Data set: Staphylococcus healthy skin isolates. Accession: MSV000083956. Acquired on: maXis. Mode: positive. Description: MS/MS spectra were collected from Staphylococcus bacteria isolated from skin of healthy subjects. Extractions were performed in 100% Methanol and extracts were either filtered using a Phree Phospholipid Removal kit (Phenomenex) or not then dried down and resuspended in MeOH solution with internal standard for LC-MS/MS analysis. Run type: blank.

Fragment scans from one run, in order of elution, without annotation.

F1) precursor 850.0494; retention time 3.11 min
strong (>30%): 850.0535 808.0015
medium (5-30%): 808.9897 807.9105 807.8561 675.9855 563.9635 478.9493 431.9497 359.9466

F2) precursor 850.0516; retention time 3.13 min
strong (>30%): 808.0004
medium (5-30%): 850.0516 809.0099 808.7793 675.9805 563.9659 543.9506 451.9294 319.9326 227.9288

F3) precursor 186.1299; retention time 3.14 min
strong (>30%): 186.1285 181.1272 163.1167
medium (5-30%): 181.9440 180.0045 175.0615 122.0680
weak (<5%): 164.1137

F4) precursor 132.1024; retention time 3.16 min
strong (>30%): 132.1002
medium (5-30%): 86.0969

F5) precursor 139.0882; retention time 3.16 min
strong (>30%): 139.0855
medium (5-30%): 121.0761 121.0594

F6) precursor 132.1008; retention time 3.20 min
strong (>30%): 132.1040
medium (5-30%): 113.0613 86.0949

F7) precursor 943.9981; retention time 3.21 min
strong (>30%): 875.0016 692.4531 685.3721 579.6227 565.9269 411.9488 336.1569 249.1202 249.0991 231.1195

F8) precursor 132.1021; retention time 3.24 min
strong (>30%): 132.1045 86.0964
medium (5-30%): 105.0700 103.0586 86.1150

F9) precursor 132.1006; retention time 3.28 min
strong (>30%): 132.0996 87.1002
medium (5-30%): 86.0983

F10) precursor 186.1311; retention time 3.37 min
strong (>30%): 186.1337 181.1199 163.1158
medium (5-30%): 170.0650 157.1375 145.0986 139.0504 127.0743 114.0912 95.0135

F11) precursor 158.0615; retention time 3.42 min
strong (>30%): 158.0625
medium (5-30%): 135.9458 117.0859

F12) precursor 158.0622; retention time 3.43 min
strong (>30%): 158.0619
medium (5-30%): 135.0082 132.0811 125.0013
weak (<5%): 116.9705

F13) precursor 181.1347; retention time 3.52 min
strong (>30%): 181.1349
medium (5-30%): 177.9805 165.0869 158.9798 148.9776 97.9680 96.9726 95.0145

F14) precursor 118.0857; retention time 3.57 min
strong (>30%): 118.0860
medium (5-30%): 118.0423 117.9672 117.0763

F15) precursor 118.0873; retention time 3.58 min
strong (>30%): 118.0873
medium (5-30%): 118.0697

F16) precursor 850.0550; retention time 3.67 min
strong (>30%): 850.0508 807.9910
medium (5-30%): 809.0253 808.9595 675.9882 656.0094 543.9606 359.9410 319.9266 150.9378

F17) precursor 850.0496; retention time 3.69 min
strong (>30%): 807.9948
medium (5-30%): 850.0396 808.9908 765.9487 675.9832 543.9622 429.4274 411.9412 230.9141 212.9200

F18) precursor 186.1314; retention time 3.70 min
strong (>30%): 186.1304 181.1326 163.1161
medium (5-30%): 170.0827 169.0753 164.1142 145.0794 135.0868 133.9775 89.0420

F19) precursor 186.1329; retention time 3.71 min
strong (>30%): 186.1300 163.1162
medium (5-30%): 181.1208 164.1136 163.9391 144.0949 125.9873 99.0657 86.0987
weak (<5%): 174.1080

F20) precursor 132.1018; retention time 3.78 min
strong (>30%): 132.1037 86.0977

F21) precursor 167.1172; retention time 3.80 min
strong (>30%): 167.1158
medium (5-30%): 162.0066 143.9945 139.1240 125.9816 85.9656 84.9587 84.9437

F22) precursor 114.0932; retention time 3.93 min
strong (>30%): 114.0871
medium (5-30%): 114.0545 113.9609

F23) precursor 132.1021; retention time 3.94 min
strong (>30%): 132.1038 86.0927
medium (5-30%): 86.0746

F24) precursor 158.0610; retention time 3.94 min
strong (>30%): 158.0598
medium (5-30%): 130.0617

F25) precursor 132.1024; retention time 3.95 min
strong (>30%): 132.1061
medium (5-30%): 122.0190 113.0523 90.8974 86.0979

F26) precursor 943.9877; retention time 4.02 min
strong (>30%): 943.9839
medium (5-30%): 884.4528 705.0453 612.0032 577.1671 536.8094 459.9707 307.0687 239.0786 232.8309

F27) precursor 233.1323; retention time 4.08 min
strong (>30%): 233.1356
medium (5-30%): 229.0362 217.1024 204.1010 203.0850 179.0815 167.9780 155.0854 105.0678 91.0502

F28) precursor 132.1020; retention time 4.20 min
strong (>30%): 132.1022
medium (5-30%): 86.0963

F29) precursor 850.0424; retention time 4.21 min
strong (>30%): 850.0450 808.0072
medium (5-30%): 809.0090 807.9183 695.9695 675.9856 563.9521 431.9267 321.1675 246.9201

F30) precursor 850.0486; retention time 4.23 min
strong (>30%): 809.0082 807.9941 675.9893
medium (5-30%): 807.9158 616.9435 563.9611 541.9626 254.9754 247.9307 235.9759

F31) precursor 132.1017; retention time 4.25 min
strong (>30%): 132.1009
medium (5-30%): 86.0906

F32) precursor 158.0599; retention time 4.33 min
strong (>30%): 158.0593
medium (5-30%): 158.1390 157.1699 157.0917

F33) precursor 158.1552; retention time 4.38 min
strong (>30%): 158.1517
medium (5-30%): 102.0947

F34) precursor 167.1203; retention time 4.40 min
strong (>30%): 167.1216
medium (5-30%): 163.0132 162.0136 151.0975 140.1276 139.0863 125.0496 120.9740 108.0360 107.0865

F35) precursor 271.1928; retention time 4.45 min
strong (>30%): 255.2795 255.2361 229.2169 217.0787 211.1511 211.1307 211.0646 195.1671 139.0027 109.0945

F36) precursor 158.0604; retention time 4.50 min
strong (>30%): 158.0618
medium (5-30%): 140.0048 130.0654

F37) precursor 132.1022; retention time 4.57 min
strong (>30%): 132.1040
medium (5-30%): 128.6930 86.0969
weak (<5%): 94.5883

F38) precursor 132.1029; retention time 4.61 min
strong (>30%): 132.1026
medium (5-30%): 86.0925

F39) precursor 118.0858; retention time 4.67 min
strong (>30%): 118.0856
medium (5-30%): 91.0504

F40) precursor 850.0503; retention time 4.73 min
strong (>30%): 808.0082
medium (5-30%): 850.0598 807.8658 675.9698 563.9577 329.9804 256.9597 243.9407 200.9337 153.0144

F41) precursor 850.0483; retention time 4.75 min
strong (>30%): 850.0475 807.9949
medium (5-30%): 809.0062 675.9918 675.9383 563.9460 523.9554 428.9884 245.9472 227.9167

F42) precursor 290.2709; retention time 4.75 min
strong (>30%): 290.2710
medium (5-30%): 272.2527 267.0520 265.0579 251.1336 243.0199 241.1776 175.0699 122.0788 88.0756

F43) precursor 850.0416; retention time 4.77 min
strong (>30%): 808.0042
medium (5-30%): 850.0446 809.0189 807.9012 675.9832 611.6116 563.9526 473.0694 285.0137 185.0821

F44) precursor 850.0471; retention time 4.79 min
strong (>30%): 807.9952
medium (5-30%): 850.0521 676.9811 675.9869 563.9619 500.9930 451.9185 248.9103 245.9278 237.9749

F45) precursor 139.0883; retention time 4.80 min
strong (>30%): 139.0878
medium (5-30%): 111.0520 96.0744
weak (<5%): 121.0681 120.0475

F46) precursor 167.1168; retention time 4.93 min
strong (>30%): 167.1155 162.0087 84.9600
medium (5-30%): 148.0726 143.9972 139.1259 120.0832

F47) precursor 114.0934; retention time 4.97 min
strong (>30%): 114.0906
medium (5-30%): 114.0664 114.0505 113.9594

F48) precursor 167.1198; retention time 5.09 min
strong (>30%): 167.1170 125.9692
medium (5-30%): 162.0067 139.1146 120.0795 84.9559
weak (<5%): 121.0834

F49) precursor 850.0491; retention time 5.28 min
strong (>30%): 850.0411 808.0005
medium (5-30%): 809.0116 808.9629 807.9088 675.9927 675.9575 655.9627 563.9645 452.9761

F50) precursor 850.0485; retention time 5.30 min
strong (>30%): 807.9908
medium (5-30%): 809.0022 676.9860 675.9816 593.0169 563.9535 497.0452 389.9712 348.9875 319.9389

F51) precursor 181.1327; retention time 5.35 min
strong (>30%): 181.1315
medium (5-30%): 159.9691 153.1406

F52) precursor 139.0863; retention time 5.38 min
strong (>30%): 139.0874
medium (5-30%): 120.0447

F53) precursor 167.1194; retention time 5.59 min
strong (>30%): 167.1167
medium (5-30%): 143.9863 102.9622

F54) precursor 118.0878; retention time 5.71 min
strong (>30%): 118.0876
medium (5-30%): 118.0050

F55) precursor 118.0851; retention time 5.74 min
strong (>30%): 118.0894
medium (5-30%): 117.0746
weak (<5%): 118.3925

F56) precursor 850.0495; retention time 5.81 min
strong (>30%): 807.9965
medium (5-30%): 850.0504 809.0027 676.0076 563.9711 543.9666 490.9781 248.9127 178.0894 174.0057

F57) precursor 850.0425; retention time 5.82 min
strong (>30%): 807.9959
medium (5-30%): 850.0452 809.0092 807.9020 678.9326 675.9788 472.9749 337.9445 329.9769 297.2130

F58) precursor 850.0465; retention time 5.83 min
strong (>30%): 808.0030
medium (5-30%): 810.0165 808.9962 524.9377 451.9656 389.0582 319.9436 318.9202 276.9919 229.0596

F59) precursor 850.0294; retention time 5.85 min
strong (>30%): 807.9956
medium (5-30%): 807.9053 807.8449 765.9658 675.9900 563.9529 429.9423 339.9444 229.9071 205.0175

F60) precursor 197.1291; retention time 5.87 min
strong (>30%): 197.1311
medium (5-30%): 179.0848 170.1381 169.1300 168.0786 113.0757
weak (<5%): 170.1196 169.9925 91.0477

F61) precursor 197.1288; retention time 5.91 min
strong (>30%): 197.1313
medium (5-30%): 169.1322 154.0779 80.9480
weak (<5%): 172.9672 149.9665 121.8989 96.0389

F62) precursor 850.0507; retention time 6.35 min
strong (>30%): 807.9952
medium (5-30%): 850.0508 808.9518 807.8998 675.9982 451.9432 320.9330 297.1991 236.9595 173.9942

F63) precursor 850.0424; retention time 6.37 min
strong (>30%): 807.9910
medium (5-30%): 850.0302 809.0121 655.9864 563.8177 318.9128 299.9238 298.9123 256.9461 236.9636

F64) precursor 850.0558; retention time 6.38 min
strong (>30%): 807.9982
medium (5-30%): 808.9831 807.9224 675.9764 451.9602 412.8685 317.9401 299.9406 247.9321 212.9072

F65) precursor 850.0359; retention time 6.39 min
strong (>30%): 850.0463 808.9832 808.0099
medium (5-30%): 807.9071 675.9921 431.9421 391.9410 377.9287 228.9043 169.0854

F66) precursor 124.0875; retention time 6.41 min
strong (>30%): 124.0874
medium (5-30%): 123.0481
weak (<5%): 124.4647 123.0882

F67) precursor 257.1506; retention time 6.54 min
strong (>30%): 257.1491
medium (5-30%): 192.9761

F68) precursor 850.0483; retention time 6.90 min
strong (>30%): 808.0017
medium (5-30%): 809.0208 808.9460 675.9635 543.9312 471.9511 431.9458 411.9511 339.9332 297.9385

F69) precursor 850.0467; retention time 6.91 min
strong (>30%): 808.0002
medium (5-30%): 809.0050 807.9367 616.9808 571.7598 564.9690 431.9668 320.9297 279.9633 276.9681

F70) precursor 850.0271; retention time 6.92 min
strong (>30%): 850.0248 808.0045 245.9288
medium (5-30%): 809.0128 432.9487 320.8981 319.9370 282.8452 247.9242 236.9607

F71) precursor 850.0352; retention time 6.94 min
strong (>30%): 850.0244 807.9873
medium (5-30%): 809.0164 675.9746 563.9520 490.9722 247.8915 245.9486 228.9039 189.0972

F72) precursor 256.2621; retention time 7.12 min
strong (>30%): 256.2596
medium (5-30%): 237.1887 232.9284 198.1120 179.1730 126.0523

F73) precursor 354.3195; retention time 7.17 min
strong (>30%): 354.3198 331.3034
medium (5-30%): 338.3548 333.3102 332.3034 270.3105 181.0861 168.0127 165.0689 147.0815

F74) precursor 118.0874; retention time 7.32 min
strong (>30%): 118.0881
medium (5-30%): 89.9661

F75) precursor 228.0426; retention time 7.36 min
strong (>30%): 193.1618 182.1003 159.0907 141.0467

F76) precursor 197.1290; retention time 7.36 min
strong (>30%): 197.1277
medium (5-30%): 169.1315

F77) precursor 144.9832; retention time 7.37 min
strong (>30%): 144.9820 121.9658

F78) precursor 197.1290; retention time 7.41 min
strong (>30%): 197.1322
medium (5-30%): 181.0995 169.1383 169.0993
weak (<5%): 193.1333

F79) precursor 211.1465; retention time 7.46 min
strong (>30%): 211.1426
medium (5-30%): 189.9639 183.1534 171.1210 166.0944 114.0920

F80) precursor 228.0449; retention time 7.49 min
strong (>30%): 228.0457
medium (5-30%): 211.1050 149.0544

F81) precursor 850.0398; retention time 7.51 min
strong (>30%): 808.0127
medium (5-30%): 809.0172 807.9381 807.8714 695.9637 675.9856 561.9643 543.9671 248.9084 167.1143

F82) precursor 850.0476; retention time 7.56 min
strong (>30%): 850.0373 808.0084
medium (5-30%): 807.9317 807.9036 676.0001 583.9841 465.9508 440.6762 332.3365 299.9169

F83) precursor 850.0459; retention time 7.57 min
strong (>30%): 850.0380 807.9854
medium (5-30%): 810.0206 809.0574 808.9933 807.8964 653.8491 516.9930 320.9266 319.9006

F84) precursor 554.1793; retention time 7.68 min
strong (>30%): 372.1023 371.1046 355.0782 299.0645 223.0641
medium (5-30%): 373.0850 356.0694 285.0057 266.9958 225.0371

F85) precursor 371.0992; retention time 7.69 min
strong (>30%): 355.0706
medium (5-30%): 357.0592 357.0352 356.0773 300.0630 299.0679 285.0167 284.9934 268.9789 183.1024

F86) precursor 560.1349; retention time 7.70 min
strong (>30%): 560.1317
medium (5-30%): 375.0839 374.0885 373.1023 356.0471 299.0541 287.0139 271.9952 225.0541 209.0376

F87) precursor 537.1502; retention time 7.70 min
strong (>30%): 372.0949 371.1044 355.0681 285.0119 267.0010 223.0654
medium (5-30%): 357.0716 303.0272 286.0141 225.0475

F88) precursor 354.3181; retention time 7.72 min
strong (>30%): 354.3177 332.3083 331.2943 313.2839
medium (5-30%): 349.3461 314.2990 312.1605 114.0405 107.0490 100.0559

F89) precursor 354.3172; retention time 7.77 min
strong (>30%): 354.3156 331.3012
medium (5-30%): 349.3093 331.2701 313.2859 313.2043 295.2767 195.0639 100.0603 75.0290

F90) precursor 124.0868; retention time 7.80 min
strong (>30%): 124.0854
medium (5-30%): 124.0608 124.0382 123.9682 123.0819

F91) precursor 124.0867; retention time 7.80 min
strong (>30%): 124.0881
medium (5-30%): 105.9558

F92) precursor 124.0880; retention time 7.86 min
strong (>30%): 124.0882
weak (<5%): 124.3164

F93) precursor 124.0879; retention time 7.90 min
strong (>30%): 124.0850
medium (5-30%): 105.9543

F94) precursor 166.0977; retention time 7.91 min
strong (>30%): 138.0945 125.0820 124.0902
medium (5-30%): 120.0702

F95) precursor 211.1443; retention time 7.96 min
strong (>30%): 211.1445
medium (5-30%): 165.0559

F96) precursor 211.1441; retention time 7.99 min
strong (>30%): 211.1455
medium (5-30%): 114.0878

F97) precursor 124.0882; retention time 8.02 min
strong (>30%): 124.0881
medium (5-30%): 123.0865

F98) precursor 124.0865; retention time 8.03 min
strong (>30%): 124.0863
medium (5-30%): 123.9665
weak (<5%): 124.2470 124.0452

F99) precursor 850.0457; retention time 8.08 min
strong (>30%): 850.0497 807.9982 543.9489
medium (5-30%): 809.0002 675.9923 583.9658 411.9280 345.9549 299.9399 227.8410

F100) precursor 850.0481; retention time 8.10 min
strong (>30%): 850.0474 808.0071
medium (5-30%): 809.9742 808.9863 675.9711 521.9548 432.9384 382.0169 319.9384 235.9868

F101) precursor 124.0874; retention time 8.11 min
strong (>30%): 124.0862
medium (5-30%): 124.0503 123.9651

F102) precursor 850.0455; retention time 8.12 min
strong (>30%): 807.9952
medium (5-30%): 809.0467 807.9165 675.9756 657.9908 563.9750 429.9520 408.9963 398.9546 287.0114

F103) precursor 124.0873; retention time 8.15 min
strong (>30%): 124.0838
medium (5-30%): 123.9654 123.0796

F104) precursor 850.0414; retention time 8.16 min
strong (>30%): 850.0483 807.9943
medium (5-30%): 809.0226 787.9823 675.9852 536.7195 524.4937 325.0826 319.9196 211.0361

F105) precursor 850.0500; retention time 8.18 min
strong (>30%): 850.0551 807.9993
medium (5-30%): 808.9867 801.1340 675.9812 573.9797 503.9317 339.9297 221.0894 164.9289

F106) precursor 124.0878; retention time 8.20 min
strong (>30%): 124.0880
medium (5-30%): 83.0587

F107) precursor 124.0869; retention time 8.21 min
strong (>30%): 124.0876
medium (5-30%): 124.0462
weak (<5%): 124.4973

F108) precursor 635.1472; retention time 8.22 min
strong (>30%): 635.1494 633.1469
medium (5-30%): 633.0376 375.0948
weak (<5%): 633.0006 373.1168 373.0921 359.0675 285.0079 149.0479

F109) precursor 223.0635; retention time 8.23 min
strong (>30%): 223.0599
medium (5-30%): 207.0380 200.9491 191.0080 177.0972 169.9124 151.9583 137.9586

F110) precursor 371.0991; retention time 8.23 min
strong (>30%): 356.0743 355.0692 303.0189
medium (5-30%): 305.0140 286.0048 285.0012 284.9922 271.9388 267.0156 169.0396

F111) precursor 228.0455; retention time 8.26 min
strong (>30%): 228.0424
medium (5-30%): 228.2686 227.1758 227.1019

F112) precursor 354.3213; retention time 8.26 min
strong (>30%): 354.3261 331.3005
medium (5-30%): 352.2149 332.3016 332.2483 330.8714 293.0359 211.1438 115.0555 99.0592

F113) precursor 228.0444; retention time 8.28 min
strong (>30%): 228.0469 172.9769
medium (5-30%): 181.0947

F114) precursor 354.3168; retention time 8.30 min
strong (>30%): 354.3123 331.3001 313.2887
medium (5-30%): 332.3092 314.3130 313.2404 230.1463 217.1870 142.9039 101.0404

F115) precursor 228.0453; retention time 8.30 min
strong (>30%): 228.0462
medium (5-30%): 211.0838 181.0972 148.0841
weak (<5%): 137.1381

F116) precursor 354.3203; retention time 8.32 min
strong (>30%): 354.3154 331.3021
medium (5-30%): 349.2934 331.2515 314.2917 313.2972 223.0636 222.8810 117.0763 101.0387

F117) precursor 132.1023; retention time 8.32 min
strong (>30%): 132.1037
medium (5-30%): 121.9660 87.1013 87.0703 86.0965

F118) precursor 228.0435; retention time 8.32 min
strong (>30%): 228.0435
medium (5-30%): 211.1032
